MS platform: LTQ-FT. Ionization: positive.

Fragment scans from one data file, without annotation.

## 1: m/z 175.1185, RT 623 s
strong (>30%): 158.085 157.016 115.919 130.018
weak (<5%): 113.978 111.995 69.924 140.014 72.015 131.063

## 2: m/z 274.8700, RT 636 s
strong (>30%): 190.828 206.917
medium (5-30%): 122.791

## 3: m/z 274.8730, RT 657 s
strong (>30%): 190.867 206.824
medium (5-30%): 122.823

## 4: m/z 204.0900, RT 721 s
strong (>30%): 168.080 113.925 186.133 158.038 126.006
medium (5-30%): 156.036 137.991 143.953 95.962 150.080

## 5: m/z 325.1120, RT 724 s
strong (>30%): 288.852
medium (5-30%): 271.089 258.849 162.846 253.055 306.969 144.929
weak (<5%): 126.972 258.208 268.164

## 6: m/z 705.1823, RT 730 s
strong (>30%): 543.332
medium (5-30%): 525.224 381.362
weak (<5%): 363.233 521.245 460.308 533.691

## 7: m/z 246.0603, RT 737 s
strong (>30%): 173.956
medium (5-30%): 228.004
weak (<5%): 210.045

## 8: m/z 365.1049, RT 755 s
strong (>30%): 203.082 185.010
weak (<5%): 151.864

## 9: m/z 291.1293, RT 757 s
strong (>30%): 175.128
weak (<5%): 157.173 256.133 193.072 231.130 273.237 158.085 274.111 238.018 130.102

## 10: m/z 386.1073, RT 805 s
strong (>30%): 182.028
medium (5-30%): 165.036
weak (<5%): 136.099 146.950

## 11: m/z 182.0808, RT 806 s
strong (>30%): 165.016
medium (5-30%): 135.965

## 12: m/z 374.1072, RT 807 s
strong (>30%): 182.112
medium (5-30%): 164.885 356.244
weak (<5%): 136.071 355.284 147.003
